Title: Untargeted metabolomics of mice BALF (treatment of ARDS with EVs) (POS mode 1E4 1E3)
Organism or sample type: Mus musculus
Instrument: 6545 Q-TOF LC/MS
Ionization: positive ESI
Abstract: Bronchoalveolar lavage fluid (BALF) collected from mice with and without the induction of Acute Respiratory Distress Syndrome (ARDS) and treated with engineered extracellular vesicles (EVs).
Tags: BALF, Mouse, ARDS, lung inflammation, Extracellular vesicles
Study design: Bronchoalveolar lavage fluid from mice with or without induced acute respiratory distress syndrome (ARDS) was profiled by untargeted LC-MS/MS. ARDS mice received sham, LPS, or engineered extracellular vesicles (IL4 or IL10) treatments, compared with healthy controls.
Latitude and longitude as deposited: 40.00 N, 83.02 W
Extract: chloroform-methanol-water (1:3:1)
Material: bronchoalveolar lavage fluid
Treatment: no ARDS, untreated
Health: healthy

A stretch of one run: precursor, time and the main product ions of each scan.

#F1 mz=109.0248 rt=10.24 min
strong (>30%): 79.0142 109.0245
medium (5-30%): 59.0055 76.9280 76.9961 85.9652 99.9669 107.0101
weak (<5%): 81.0651

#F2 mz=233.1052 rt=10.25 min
strong (>30%): 57.0683 83.0073 84.9584 136.9269 150.9556 170.0006 170.9860 183.9198 194.8564 201.0066 214.9444
medium (5-30%): 56.9660 85.0842 131.0853 136.1136 136.9827 147.0091 165.0465 168.8512 199.8379
weak (<5%): 183.9921

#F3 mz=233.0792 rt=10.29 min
strong (>30%): 84.9569 233.0822
medium (5-30%): 136.9303 169.0729 188.9271 198.1476 200.9726
weak (<5%): 85.0010

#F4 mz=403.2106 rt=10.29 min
strong (>30%): 403.2115
weak (<5%): 80.0678 221.1316 335.9615 340.8919 371.3602 371.6949 394.8509 395.2286 395.7342

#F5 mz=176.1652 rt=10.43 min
strong (>30%): 58.0648 84.9587 102.0910 176.1649
medium (5-30%): 68.0485 84.0790 100.9286 109.9487 130.9806 130.9986 157.9633
weak (<5%): 50.0766 85.0053 131.0213 153.9971 157.9978 174.1988

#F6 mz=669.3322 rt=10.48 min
strong (>30%): 669.3318
weak (<5%): 95.0868 177.0873 221.1137 241.1190 486.0497 592.4605 595.3430 602.7231 602.7871 660.0663 660.8490 661.8875 661.9771 662.0826 665.3311 665.5778 665.9202 666.0647 666.1439 666.6702 667.4487

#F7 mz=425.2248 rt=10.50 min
strong (>30%): 425.2246
medium (5-30%): 417.2404
weak (<5%): 107.0300 392.9866 417.7389

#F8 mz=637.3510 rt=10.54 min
strong (>30%): 637.3502
medium (5-30%): 519.3010 582.5759 617.7923 623.2748 627.3489 629.1199 631.8519 633.2435 633.8271 634.1616 634.4998 634.7028 635.3686 635.4351 635.6290 635.7202
weak (<5%): 307.8513 311.1867 510.5541 576.6732 599.3080 634.2333 635.5634

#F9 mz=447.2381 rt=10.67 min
strong (>30%): 447.2366
medium (5-30%): 439.2514
weak (<5%): 161.0278 364.1235 409.0533 415.9483 439.3167 439.7606

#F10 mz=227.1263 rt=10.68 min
strong (>30%): 84.9599 93.0547 162.9666 169.1381 176.9104 194.9376 195.0897
medium (5-30%): 93.0854 136.9320 162.9344 167.9988 172.9952
weak (<5%): 149.1006 169.1764 194.9892 206.8289

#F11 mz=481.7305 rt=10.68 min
strong (>30%): 458.2294 458.7295
medium (5-30%): 189.0449 233.0695 277.0957 414.2005 436.2147 436.7174 459.2278
weak (<5%): 145.0166 215.0613 259.0863 278.1035 303.1122 330.3479 348.1674 348.6594 361.1735 370.1779 370.6793 383.1851 392.1840 393.1805 427.2133 437.2195 465.2589

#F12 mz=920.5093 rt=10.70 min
strong (>30%): 920.5076
medium (5-30%): 799.9174 816.7322 827.2973 863.9274 865.9380 880.8810 910.8979 915.0125 916.6880 917.1998 917.3874 917.6158 918.1442 918.3979 918.9780
weak (<5%): 265.1441 326.9111 644.3823 671.4084 720.6005 753.5015 798.7072 801.5010 838.6348 897.1347 908.1295 908.8008 908.8538 915.1628

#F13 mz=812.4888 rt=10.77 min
strong (>30%): 812.4858
medium (5-30%): 728.2302 774.3323 774.7883 794.6801 795.6590 807.4586 807.9269 808.8124 810.1080 810.4716 810.5536 810.6525 810.8487
weak (<5%): 121.1021 177.1111 498.3216 720.4261 723.1118 767.4473 794.7717 796.6123 798.2626 801.7078 809.3415 810.3297

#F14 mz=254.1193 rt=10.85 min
strong (>30%): 178.8904 196.8983 254.1195
medium (5-30%): 189.9127 189.9315 222.1521
weak (<5%): 178.9178

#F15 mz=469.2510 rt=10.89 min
strong (>30%): 469.2521
medium (5-30%): 461.2664
weak (<5%): 177.1142 254.1350 350.1703 350.9245 457.2798 461.7610

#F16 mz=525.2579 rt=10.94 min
strong (>30%): 525.2589
medium (5-30%): 502.2548 502.7580
weak (<5%): 338.0555 493.0441 494.7813 503.2538

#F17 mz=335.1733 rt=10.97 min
strong (>30%): 240.1120 335.1742
medium (5-30%): 89.0606 122.0648 152.0598 153.0570 157.0559 177.1102 189.0422 233.0654 255.1416 262.1234 271.1277 289.8813 306.1500 315.1634 317.1399
weak (<5%): 133.0859 196.0881 217.0936 279.2027 289.1378

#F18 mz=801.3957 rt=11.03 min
strong (>30%): 437.2543 661.2031 691.0347 768.1105 778.6053 781.5394 784.3402 788.5652 790.1429 790.6976 792.8153 795.2628 797.1244 797.5100 797.6092 797.7320 797.9815 798.3632 799.0883 799.1611 799.3502 799.7218 799.8043 799.8757

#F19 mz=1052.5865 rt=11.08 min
strong (>30%): 1052.5875
weak (<5%): 557.5762 765.0806 1047.4905 1047.5594 1049.4926

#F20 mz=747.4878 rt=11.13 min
strong (>30%): 747.4867
medium (5-30%): 701.4818 741.3868 741.5760 741.7138 742.6050 742.7870 743.5440 744.0512 744.7292 745.6652 745.7077 745.7681 745.9178
weak (<5%): 651.5478 660.7087 700.5516 701.1750 702.4883 724.1169 725.6224 728.6534 738.4858 742.2083 743.4623 743.9956 744.5757 744.9760

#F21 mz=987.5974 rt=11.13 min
strong (>30%): 987.5974
medium (5-30%): 886.7278 888.3491 893.9697 912.1710 984.7855 984.9048 985.0846 985.8649
weak (<5%): 81.0309 214.1848 283.7797 349.1867 547.3356 820.0392 837.0380 843.1297 851.4393 951.7318 961.0104 962.1270 984.4490 985.1603 985.3758

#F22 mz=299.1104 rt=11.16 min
strong (>30%): 89.0606 299.1120
medium (5-30%): 83.0841 90.0615 110.8576 129.0834 182.9988 189.0944 211.0549 248.9083 253.1372 267.1645

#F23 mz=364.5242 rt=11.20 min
strong (>30%): 89.0601 175.0542 233.0698 349.8451
medium (5-30%): 90.0622 93.0673 133.0844 135.1044 145.0219 177.1075 178.1146 182.0673 189.0468 190.0496 199.0966 284.1321 303.1129 306.1507 350.2317 362.6849

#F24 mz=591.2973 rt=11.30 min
strong (>30%): 568.2939 568.7955
medium (5-30%): 233.0686 546.2818 546.7822
weak (<5%): 79.0543 189.0465 277.0968 321.1219 458.2294 493.2588 524.2622 569.2917

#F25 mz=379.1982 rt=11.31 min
strong (>30%): 379.1993
weak (<5%): 67.0150 73.0649 87.0426 89.0605 90.0629 102.0677 111.0394 117.0899 166.0867 189.0427 203.0564 218.1009 221.1427 234.0856 262.1217 265.1579 284.1393 303.1133 306.1476 321.1240 364.8633 365.1498 365.2211 375.2018

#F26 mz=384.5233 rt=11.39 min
strong (>30%): 89.0599 133.0863 137.0378 138.0348 182.0577 311.1466 337.1008
medium (5-30%): 59.0470 67.0149 73.0651 87.0418 117.0914 139.0313 145.0168 160.0482 175.0525 177.1174 204.0717 226.0798 226.9171 233.0435 233.0643 249.0484 262.1277 263.0963 277.0941 293.0643 295.0674 307.1330 316.8791 321.1534 382.1212

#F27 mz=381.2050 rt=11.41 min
strong (>30%): 89.0596 177.1155 210.1172 213.7836 214.1200 221.1379 232.1303 346.1821
medium (5-30%): 133.0866 190.1241 320.1794 327.2021 351.8739

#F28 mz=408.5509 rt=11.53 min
strong (>30%): 89.0603 133.0856 144.0779 233.0718 277.0954 393.8736
medium (5-30%): 67.0160 90.0637 122.0641 131.0660 145.0184 177.1141 178.1126 189.0411 196.0885 218.0986 219.0796 221.0953 234.0703 240.1107 249.1156 262.1262 263.1259 305.1469 314.1501 349.8566 350.1754 379.1971 394.2152

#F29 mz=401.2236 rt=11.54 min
strong (>30%): 89.0603 131.0611 133.0866 152.0605 174.0743
medium (5-30%): 64.0060 67.0157 73.0649 86.0206 91.0719 161.0590 175.0564 196.0886 218.1038 228.0827 232.1255 240.1102 284.1456 306.1495 350.1771 393.1936
weak (<5%): 130.0450

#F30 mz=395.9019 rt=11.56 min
strong (>30%): 395.9013
weak (<5%): 89.0602 133.0863 155.0976 199.1330 221.1383 232.1279 243.1520 254.1416 255.1445 265.1631 276.1614 298.1676 302.1708 309.1604 317.1835 320.1933 331.1973

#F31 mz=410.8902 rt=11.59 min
strong (>30%): 89.0614 111.0414 133.0856 175.0576 410.8939
medium (5-30%): 73.0275 73.0668 134.0897 155.0697 177.1085 189.1194 195.0620 199.0977 217.0900 219.0800 262.1173 263.1087 287.1452 328.9803 381.2118
weak (<5%): 67.0164 176.0567 221.1369

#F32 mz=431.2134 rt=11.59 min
strong (>30%): 80.0584 188.1027 189.0438 233.0712 277.0961 342.8436 401.1959 416.2125
medium (5-30%): 89.0568 133.0878 145.0163 206.9788 215.0567 234.0722 264.1246 310.1839 321.1259 386.8621 395.2028 415.8765 419.0702 419.8625

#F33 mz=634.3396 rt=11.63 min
strong (>30%): 634.3385
medium (5-30%): 604.3680
weak (<5%): 89.0601 529.8662 590.5371 599.2396 604.8703 605.3690 611.8533 612.3230 612.3497 617.1627 618.1030 625.3411 630.4704 630.5212 632.0013 632.1348

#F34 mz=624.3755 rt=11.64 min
strong (>30%): 89.0603 133.0863
medium (5-30%): 67.0159 73.0653 144.0777 166.0926 177.1133 178.1168 188.1026
weak (<5%): 69.0356 87.0441 131.0700 131.0837 134.0904 221.1394 245.1457 306.1638 475.9258 601.8298 611.3269 613.3385

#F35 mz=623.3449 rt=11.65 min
strong (>30%): 623.3441
weak (<5%): 87.9053 133.0874 503.2618 593.8483 595.3171 615.3564 620.8160

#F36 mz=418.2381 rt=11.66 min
strong (>30%): 418.2381
weak (<5%): 66.0023 69.0208 89.0600 113.0630 199.1268 221.1077 265.1664 382.8871 411.9010 412.2393

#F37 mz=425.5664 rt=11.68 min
strong (>30%): 67.0154 89.0581 111.0428 154.0719 175.0562 177.0795 177.1117 195.0620 410.2132
medium (5-30%): 107.0060 131.0719 132.0582 133.0339 133.0859 145.0134 155.0676 176.0850 179.1189 199.0920 210.1060 219.0822 221.0856 265.1075 331.1725 339.0677

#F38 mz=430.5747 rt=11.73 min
strong (>30%): 133.0838 219.1092 231.1383 233.7890 336.8664 337.1815 415.8932 425.2578
medium (5-30%): 89.0599 131.0748 255.1201

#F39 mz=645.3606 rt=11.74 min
strong (>30%): 645.3577
weak (<5%): 73.0077 87.0469 133.0855 177.1141 210.1197 255.1157 306.1555 348.4284 357.3592 364.8797 615.3587 615.8600 616.3511 623.8422 628.0541 636.3447 637.3702 637.4037 640.0149 641.9463

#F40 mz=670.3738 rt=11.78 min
strong (>30%): 670.3773
weak (<5%): 585.8239 641.8103 645.6376 648.3568 651.0872 655.5538 659.5579 660.3573 668.2417 668.3766 668.7161
